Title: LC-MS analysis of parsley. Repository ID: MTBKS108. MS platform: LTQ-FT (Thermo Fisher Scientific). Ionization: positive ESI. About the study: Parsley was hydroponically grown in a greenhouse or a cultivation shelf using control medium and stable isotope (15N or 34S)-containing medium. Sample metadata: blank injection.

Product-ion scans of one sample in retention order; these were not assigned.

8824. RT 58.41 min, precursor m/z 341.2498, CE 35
171.1665 8
305.3442 5
323.2612 100
324.2381 5

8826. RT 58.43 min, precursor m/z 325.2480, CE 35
237.2426 5
255.1337 11
268.1535 25
269.2449 69
272.2102 31
273.1525 20
290.1771 100
291.2682 12
307.1676 30
308.2310 37

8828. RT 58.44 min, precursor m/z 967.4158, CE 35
663.8723 47
912.2405 44
921.3139 50
949.3991 100

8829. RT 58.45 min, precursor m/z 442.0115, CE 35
253.2032 61
354.2626 84
369.2713 36
372.0486 48
383.2773 100
384.1906 49
385.9619 39
401.2361 70
419.3519 46
424.4561 48

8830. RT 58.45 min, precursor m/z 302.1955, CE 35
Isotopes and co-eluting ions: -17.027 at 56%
179.0864 4
188.9276 4
224.9576 11
239.2494 5
253.2510 5
256.9693 10
260.9014 24
266.8277 28
283.9077 39
284.9349 100

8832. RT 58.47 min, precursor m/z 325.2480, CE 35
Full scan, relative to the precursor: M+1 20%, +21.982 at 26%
255.2337 12
268.1478 21
269.2139 52
272.1729 29
273.2356 26
290.2037 100
291.1893 9
307.2448 21
308.1938 36

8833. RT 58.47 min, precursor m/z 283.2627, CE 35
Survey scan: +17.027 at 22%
95.0196 17
109.0630 7
120.9852 15
123.1575 7
135.0403 7
163.0951 7
237.1097 7
247.1377 35
265.1501 100
267.0719 12

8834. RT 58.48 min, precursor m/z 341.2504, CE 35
154.0448 5
323.2213 100

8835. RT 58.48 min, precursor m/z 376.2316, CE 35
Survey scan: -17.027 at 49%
169.0885 18
197.1565 19
209.0836 13
242.8568 13
313.1650 34
335.0308 13
341.0583 28
341.6609 17
358.2212 100
359.0127 32

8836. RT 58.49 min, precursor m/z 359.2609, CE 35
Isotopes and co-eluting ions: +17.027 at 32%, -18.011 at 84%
165.0692 10
169.0532 11
221.0954 20
272.9980 7
285.1655 8
313.7751 9
317.8956 11
323.3213 29
341.3080 100
342.0579 23

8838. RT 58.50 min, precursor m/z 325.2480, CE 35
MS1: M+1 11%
255.2030 13
268.1748 18
269.1315 36
272.2031 28
273.2464 26
290.2167 100
291.2188 10
307.1685 23
308.2831 36

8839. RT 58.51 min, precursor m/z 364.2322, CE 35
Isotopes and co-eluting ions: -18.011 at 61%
122.8993 13
129.1402 13
205.1295 12
278.2780 11
305.2136 14
306.2681 31
318.2494 30
322.2678 10
346.2109 100
347.1018 22

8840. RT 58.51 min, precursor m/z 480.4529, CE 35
169.0409 19
185.0607 19
307.2835 20
336.3045 14
349.0626 14
351.0550 22
409.0813 15
437.1583 19
462.3289 100
463.1747 18

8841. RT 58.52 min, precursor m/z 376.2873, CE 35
110.9485 23
153.2004 10
192.0157 10
313.2008 15
317.1946 11
331.1448 10
334.8047 50
340.9247 61
358.1630 63
358.8315 100

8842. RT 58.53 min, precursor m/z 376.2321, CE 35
179.0985 17
183.0573 43
229.1281 18
258.2181 50
270.1167 39
314.1729 52
323.3436 26
330.1589 30
341.2000 100
359.2437 87

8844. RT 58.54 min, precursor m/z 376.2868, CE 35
123.0936 12
197.2036 13
243.0184 14
294.3100 17
322.3031 10
332.3722 15
340.8193 100
344.8130 17
358.3050 83
359.0573 50

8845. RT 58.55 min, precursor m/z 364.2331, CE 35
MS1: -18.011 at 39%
115.0780 14
118.1308 12
135.8721 13
151.9792 14
201.1194 19
236.1322 13
314.7205 20
320.0840 26
346.2597 100
347.3086 19

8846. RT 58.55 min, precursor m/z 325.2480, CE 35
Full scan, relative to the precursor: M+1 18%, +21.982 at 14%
256.2543 12
270.2744 7
273.2297 32
274.1948 25
290.1241 11
291.2284 100
292.1646 11
308.2746 26
309.3146 32

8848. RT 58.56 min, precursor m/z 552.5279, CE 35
338.2952 35
459.5578 34
470.2966 87
491.8276 39
492.9087 51
493.5103 68
495.1532 97
516.7144 61
534.0629 100
535.3184 75

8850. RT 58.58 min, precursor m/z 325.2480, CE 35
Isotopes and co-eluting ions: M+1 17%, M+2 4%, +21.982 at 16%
256.2634 12
269.2740 7
270.2554 9
273.1810 31
274.2101 24
290.3254 10
291.2233 100
292.2097 7
308.3640 39
309.2249 31

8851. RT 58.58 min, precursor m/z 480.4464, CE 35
165.0657 31
212.2458 40
237.1028 43
416.9629 44
419.4730 46
422.2932 47
423.4866 50
462.0358 100
462.8053 100
463.4728 37

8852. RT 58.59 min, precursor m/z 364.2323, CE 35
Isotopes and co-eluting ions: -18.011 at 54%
156.9622 8
220.0838 7
223.0588 9
289.2150 10
290.1147 10
322.9465 8
328.1936 14
328.8073 8
346.2543 100
347.1623 23

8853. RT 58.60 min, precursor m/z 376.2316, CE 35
123.0332 12
141.1733 28
243.1907 14
313.0576 14
326.6926 16
330.0031 27
340.3558 41
341.1400 36
358.2339 100
359.1427 55

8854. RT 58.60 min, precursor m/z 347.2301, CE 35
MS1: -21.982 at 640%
234.2441 15
272.8125 19
298.0638 29
301.2547 23
306.0070 17
311.2681 29
323.8301 15
328.3933 53
329.1818 100
330.2225 21

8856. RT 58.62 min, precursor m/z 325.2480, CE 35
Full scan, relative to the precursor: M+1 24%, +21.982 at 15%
256.2203 12
263.2415 5
270.2071 7
273.1561 31
274.1906 23
290.1646 6
291.2062 100
292.2665 8
308.2386 25
309.2323 32

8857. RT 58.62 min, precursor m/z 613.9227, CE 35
253.9073 25
340.1235 44
359.0015 29
425.1951 31
439.3981 27
550.2584 60
554.5552 45
556.6672 45
569.2207 23
595.4844 100

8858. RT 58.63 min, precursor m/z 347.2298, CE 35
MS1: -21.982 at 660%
123.0435 18
241.0088 13
248.3111 11
256.0430 10
284.1479 10
300.6752 48
306.0539 11
310.8100 25
329.2947 100
330.1429 32

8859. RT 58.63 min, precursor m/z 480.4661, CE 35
378.2963 20
395.3680 14
417.0190 21
421.4082 20
423.2898 14
435.2099 13
444.3263 28
451.1702 16
462.3865 100
463.2573 43

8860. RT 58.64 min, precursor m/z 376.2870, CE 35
152.9406 19
199.0883 17
298.9694 24
308.0914 16
334.7790 22
340.9723 82
345.3376 14
358.3376 100
359.0682 67
367.2945 23

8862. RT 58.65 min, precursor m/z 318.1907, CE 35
96.9152 11
109.0558 11
156.8183 15
165.1055 6
169.0169 12
254.8360 7
273.1048 7
283.2165 10
300.1845 35
301.0732 100

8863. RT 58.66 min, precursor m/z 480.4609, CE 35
154.9334 16
283.1830 18
417.9635 25
421.2438 24
423.2266 20
431.2524 19
444.3038 25
445.4748 23
462.1114 100
462.8411 17

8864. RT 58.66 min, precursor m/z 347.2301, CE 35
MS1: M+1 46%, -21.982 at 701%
108.9974 21
243.1667 18
284.1268 19
301.2083 57
310.3049 17
312.1658 25
319.1970 88
329.4095 100
330.2639 56
337.9684 52

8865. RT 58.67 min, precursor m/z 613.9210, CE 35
367.3097 29
369.1946 20
423.3722 20
428.3432 32
469.3632 24
567.0042 45
567.9512 39
570.3529 26
595.2641 100
596.4878 37

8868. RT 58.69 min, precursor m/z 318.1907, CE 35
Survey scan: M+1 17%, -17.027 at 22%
96.9576 13
109.0485 6
123.0829 5
156.8346 18
168.9808 7
182.8774 5
242.7478 7
277.0606 5
283.0377 7
300.8960 100

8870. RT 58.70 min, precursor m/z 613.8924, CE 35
356.1149 100
369.3800 81
441.3198 48
537.2631 50
553.9922 58
556.1819 88
578.6984 79
584.0775 63
596.1465 56
599.0920 54

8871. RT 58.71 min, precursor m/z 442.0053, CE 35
253.0579 43
309.3166 36
379.4086 39
381.4171 71
383.3738 34
401.3020 47
419.1856 31
423.2912 100
424.2081 95
425.1623 54

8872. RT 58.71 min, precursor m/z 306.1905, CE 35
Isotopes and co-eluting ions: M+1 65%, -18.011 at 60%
113.0289 17
152.9512 13
171.8896 16
248.1182 14
260.0130 16
265.0190 46
269.9626 22
270.9704 47
288.1349 100
289.0168 99

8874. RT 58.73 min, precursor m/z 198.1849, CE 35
68.9443 49
80.9128 45
82.8691 100
92.9185 54
94.9527 47
97.0349 94
107.0303 72
111.0119 30
113.9777 28
121.0480 64

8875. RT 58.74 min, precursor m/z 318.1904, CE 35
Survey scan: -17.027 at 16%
97.0242 6
99.0612 5
156.8809 17
165.0466 7
169.0338 12
254.7572 5
273.0809 4
283.1182 12
300.0532 24
300.8670 100

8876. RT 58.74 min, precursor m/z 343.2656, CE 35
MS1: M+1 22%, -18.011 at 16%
325.2523 100

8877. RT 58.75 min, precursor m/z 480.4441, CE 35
166.9237 55
267.2509 35
278.1157 39
337.2340 37
408.1422 36
421.1072 86
422.3335 43
434.8008 95
462.0963 100
462.7486 46

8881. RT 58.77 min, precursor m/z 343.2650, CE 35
307.3020 5
325.2667 100

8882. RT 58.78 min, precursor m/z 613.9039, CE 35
211.2210 83
283.2649 43
353.3845 47
424.2440 94
425.2914 49
426.2697 61
447.1757 83
455.9684 57
578.5206 100
595.4126 50

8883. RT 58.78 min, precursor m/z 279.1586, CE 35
148.9777 81
183.2168 13
193.0373 22
201.1092 18
221.0687 59
235.1750 48
243.1426 15
251.1265 17
261.1818 100
263.1168 17

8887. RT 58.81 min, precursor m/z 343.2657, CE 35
307.3088 8
325.1953 100

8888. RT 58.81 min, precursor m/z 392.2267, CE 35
148.9030 100
150.0171 60
167.0803 40
167.9693 11
278.8936 15
279.9092 41
342.9272 6
351.0997 8
356.9365 11
374.2678 25

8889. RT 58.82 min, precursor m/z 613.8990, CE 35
239.0850 70
269.0171 79
307.2665 100
313.0209 56
449.3177 83
463.1363 57
567.6354 54
577.7458 63
595.3768 78
596.3826 50

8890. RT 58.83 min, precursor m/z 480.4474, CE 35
267.1167 22
340.0324 19
419.4443 43
422.3411 25
435.0176 35
438.8182 49
444.3168 20
445.2033 17
461.9930 100
463.2302 84

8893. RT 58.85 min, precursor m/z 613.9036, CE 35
269.2885 26
379.0784 26
398.3367 29
442.3786 43
481.1884 28
515.4943 24
555.4764 34
569.3039 60
581.3861 27
595.5452 100

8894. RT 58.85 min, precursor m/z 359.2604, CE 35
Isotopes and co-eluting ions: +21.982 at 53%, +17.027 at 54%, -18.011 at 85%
169.2106 5
270.1946 7
271.2961 14
285.2229 6
298.3654 6
313.0718 16
323.2031 20
341.2014 100

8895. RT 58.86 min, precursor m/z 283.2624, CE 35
94.8919 18
109.0137 18
123.1200 9
135.0544 12
149.1254 12
163.0801 13
224.9539 8
247.2291 39
265.1862 100
267.1210 8

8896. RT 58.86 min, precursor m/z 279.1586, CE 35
149.1025 29
166.9875 23
192.9019 26
204.8450 100
221.0887 52
223.0775 21
235.0846 33
236.9068 18
243.3045 18
261.2502 56

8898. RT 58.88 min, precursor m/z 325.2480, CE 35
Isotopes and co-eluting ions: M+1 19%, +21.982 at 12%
255.2066 13
268.0914 29
269.1104 43
272.2043 29
273.2772 22
290.1937 100
291.2747 7
307.2284 25
308.1899 37

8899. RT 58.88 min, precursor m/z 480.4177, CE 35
343.0470 20
358.9205 16
361.0553 13
362.2802 12
390.9821 12
413.2249 11
438.8924 15
444.7112 24
462.2255 100
463.2427 52

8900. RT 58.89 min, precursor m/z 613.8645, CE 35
327.2741 96
431.0985 100
469.5142 57
484.3244 40
526.5776 48
566.6368 61
570.0332 76
595.3110 83
596.3924 63
599.8791 83

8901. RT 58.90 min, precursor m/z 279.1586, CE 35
148.9930 46
191.1550 8
193.0322 15
204.2606 10
204.9059 100
221.1970 18
235.0444 37
243.1794 20
261.2289 30
263.0531 9

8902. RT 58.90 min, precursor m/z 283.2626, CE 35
94.9619 21
120.9215 12
123.1611 9
135.0626 22
149.1190 13
163.1534 12
242.0164 15
247.2692 49
265.1874 100
267.0018 10

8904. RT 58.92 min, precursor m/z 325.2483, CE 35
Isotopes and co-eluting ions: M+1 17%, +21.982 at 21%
255.1234 11
267.1840 5
268.1699 28
269.2336 66
272.2391 26
273.1752 23
290.2069 100
291.2708 6
307.2320 31
308.1939 30

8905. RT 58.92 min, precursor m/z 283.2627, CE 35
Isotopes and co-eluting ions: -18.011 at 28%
94.9353 19
109.0534 14
123.0721 9
135.0528 12
149.1089 13
163.1445 11
177.1489 11
236.9757 12
247.2086 35
265.1300 100

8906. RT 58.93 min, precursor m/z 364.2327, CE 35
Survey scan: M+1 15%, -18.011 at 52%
123.0932 12
166.9936 10
174.8494 10
213.0367 10
271.0618 13
293.2496 12
320.0402 10
328.2027 14
329.2424 31
346.2250 100

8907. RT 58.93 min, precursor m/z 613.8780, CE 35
187.0711 54
209.2205 63
311.2393 99
356.2968 43
506.6747 57
539.4661 46
553.2772 100
556.1591 42
595.2676 59
605.1599 39

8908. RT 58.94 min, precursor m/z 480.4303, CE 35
175.1113 13
239.3036 26
393.4635 13
405.2521 14
417.2336 14
436.4393 15
438.9062 47
439.5176 15
462.2617 100
463.0300 41

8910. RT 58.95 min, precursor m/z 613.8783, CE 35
224.0805 41
314.6601 61
358.0376 35
428.3999 46
481.4448 42
569.3607 61
577.1012 34
595.2839 100
596.0378 39
597.6370 33

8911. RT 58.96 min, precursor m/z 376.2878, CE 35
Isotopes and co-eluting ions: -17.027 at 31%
122.9029 20
277.2771 22
280.8548 17
293.1437 33
326.8944 27
331.0722 37
334.8296 22
340.2495 36
341.2107 100
359.2389 94

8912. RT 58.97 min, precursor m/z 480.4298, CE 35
284.0598 18
321.3826 33
337.0990 23
377.2269 20
417.2061 17
422.8476 30
430.9309 24
434.1001 35
462.2391 100
463.1541 47

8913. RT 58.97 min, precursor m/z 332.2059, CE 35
140.9456 6
227.0269 15
254.9622 7
260.3083 5
269.0749 6
287.0928 9
291.0152 12
297.1586 23
314.1562 64
314.9957 100

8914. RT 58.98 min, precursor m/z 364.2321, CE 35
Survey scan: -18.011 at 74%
122.8726 42
162.0637 24
176.0085 26
194.9171 26
251.2883 24
277.1080 22
302.2059 44
319.0439 20
322.8636 28
346.1685 100

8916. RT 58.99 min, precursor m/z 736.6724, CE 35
412.0076 78
534.4151 100
548.4079 25
565.3608 46
621.4105 30
633.5895 49
678.3939 31
700.4348 72
718.2568 89
719.0274 50

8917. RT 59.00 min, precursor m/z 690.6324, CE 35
345.2609 52
433.0328 40
470.3349 48
577.8245 53
604.2056 49
618.1376 34
637.0699 38
648.6653 62
672.4914 100
673.4464 67

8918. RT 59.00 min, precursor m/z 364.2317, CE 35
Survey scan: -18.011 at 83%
150.9781 15
263.8350 13
267.8648 12
276.0461 34
304.2979 22
309.2737 16
323.1185 20
328.3357 34
346.3677 100
347.2997 53

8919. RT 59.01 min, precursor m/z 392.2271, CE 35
148.9578 100
149.9955 74
166.9788 28
168.0547 10
278.9210 13
279.9308 32
329.3114 10
356.7746 10
374.2560 42
375.1493 17

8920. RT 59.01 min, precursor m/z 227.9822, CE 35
168.8971 5
175.0347 5
186.9297 100
193.1247 10
207.1575 10
209.0921 5
210.1472 17
211.1432 11

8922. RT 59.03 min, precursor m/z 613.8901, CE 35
265.0236 76
352.2278 57
372.9901 57
481.0308 85
481.7686 51
497.1119 100
530.7712 61
539.2801 94
553.2961 83
596.5655 79

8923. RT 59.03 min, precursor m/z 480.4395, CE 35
360.8891 59
377.2776 51
380.3119 47
421.1790 56
423.2546 59
427.6767 43
434.9439 45
444.0844 49
461.8761 56
462.5142 100

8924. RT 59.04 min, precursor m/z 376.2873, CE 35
114.8881 7
141.0794 9
199.0528 8
293.1205 12
297.3682 8
319.1395 9
327.0464 19
341.2864 35
358.3179 100
359.2976 32

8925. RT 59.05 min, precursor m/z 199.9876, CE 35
85.0458 15
147.0850 18
158.9406 69
165.0170 33
182.0806 23
183.0397 100

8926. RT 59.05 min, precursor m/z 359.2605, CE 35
251.1182 7
313.2724 14
317.9438 8
323.1496 26
324.2978 5
341.2447 100

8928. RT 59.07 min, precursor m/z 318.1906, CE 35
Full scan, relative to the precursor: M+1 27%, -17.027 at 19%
96.9778 8
100.8727 9
156.8918 14
165.0626 7
169.1381 8
182.9858 9
241.0855 6
283.0704 16
300.3240 39
301.0033 100

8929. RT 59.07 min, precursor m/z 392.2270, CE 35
148.9365 100
149.9681 49
167.0396 20
167.9189 6
171.0401 5
278.8315 19
280.1012 24
356.9145 6
374.2860 17
375.1075 14

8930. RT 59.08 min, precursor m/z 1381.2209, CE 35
1242.7366 47
1350.2345 100

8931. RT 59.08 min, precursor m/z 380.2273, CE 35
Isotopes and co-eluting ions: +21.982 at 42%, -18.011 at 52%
122.9075 9
155.1668 12
247.1410 8
253.0515 10
295.2418 9
306.0679 7
334.2698 14
344.7145 14
362.1304 100
363.1466 10

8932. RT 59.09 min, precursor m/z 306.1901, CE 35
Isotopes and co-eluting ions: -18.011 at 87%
96.9060 17
113.0196 14
169.0488 10
242.7897 10
256.8525 12
264.8351 10
270.8492 36
282.7979 11
288.2561 100
289.0433 78

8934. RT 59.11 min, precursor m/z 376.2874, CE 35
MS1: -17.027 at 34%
123.0866 10
169.0950 11
275.3185 8
313.1229 18
317.3441 10
331.2298 8
335.1921 10
340.9367 49
358.2719 100
359.2032 38

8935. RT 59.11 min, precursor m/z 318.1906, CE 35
97.0755 4
183.1669 6
242.7715 7
254.8188 8
269.0231 5
277.0419 6
282.9040 9
300.1530 37
301.0888 100

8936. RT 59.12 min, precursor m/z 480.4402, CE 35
291.1229 26
351.1754 17
420.1021 37
427.3817 34
436.2877 22
444.8214 72
446.0954 35
461.5271 31
462.5222 100
471.9232 33

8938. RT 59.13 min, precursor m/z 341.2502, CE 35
209.0459 4
247.2526 5
295.0486 4
323.2094 100

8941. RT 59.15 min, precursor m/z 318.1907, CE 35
169.0572 5
183.0262 4
241.1090 8
269.1818 4
276.9641 9
283.0121 18
300.1783 32
300.9101 100

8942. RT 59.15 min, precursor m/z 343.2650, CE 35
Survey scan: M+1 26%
325.2468 100

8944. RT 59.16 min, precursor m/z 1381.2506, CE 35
871.4293 100
1335.1216 58

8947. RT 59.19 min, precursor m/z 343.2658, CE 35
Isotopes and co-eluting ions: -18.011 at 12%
325.2228 100

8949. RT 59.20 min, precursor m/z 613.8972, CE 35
315.0921 64
380.3267 45
404.4360 52
411.3289 50
425.4173 41
539.1760 77
554.9471 89
567.2211 72
595.4713 100
596.4920 92

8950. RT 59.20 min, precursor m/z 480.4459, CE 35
240.2341 40
295.3578 38
392.0114 83
422.3959 63
423.2426 51
432.0600 46
439.1423 100
456.8778 56
462.4432 85
463.1050 47

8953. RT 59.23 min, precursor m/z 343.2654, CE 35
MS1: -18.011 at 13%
325.1964 100

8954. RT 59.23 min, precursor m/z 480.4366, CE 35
182.9861 35
351.6512 14
381.4060 24
392.7368 18
421.2425 52
444.2064 19
445.0785 24
448.6529 14
462.2303 100
463.2945 34

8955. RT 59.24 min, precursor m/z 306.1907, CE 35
112.9723 13
145.0700 10
243.0407 16
260.1275 16
264.7799 41
270.1046 10
270.8212 37
283.1961 12
288.0130 79
288.9841 100

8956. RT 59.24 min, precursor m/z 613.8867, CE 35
353.3280 35
357.9749 49
485.4139 36
526.6026 76
539.5444 64
553.6050 52
554.2706 100
555.3113 48
561.1733 43
596.4587 41

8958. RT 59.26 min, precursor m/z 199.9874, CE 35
85.0448 12
147.1216 15
158.8968 92
165.0276 29
182.0988 23
183.0214 100

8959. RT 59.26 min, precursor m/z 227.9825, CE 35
186.8480 100
193.2429 6
209.1434 5
210.0565 9
211.1197 4

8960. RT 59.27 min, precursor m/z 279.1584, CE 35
148.9928 44
193.0710 24
201.0093 13
204.8485 100
219.0862 19
221.0477 36
233.1465 15
234.8503 14
261.1292 71
263.0060 17

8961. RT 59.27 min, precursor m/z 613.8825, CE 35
209.9043 26
221.2420 28
301.2733 18
369.1992 36
413.8197 23
513.3856 58
553.6284 62
555.4338 87
594.9371 92
596.3983 100
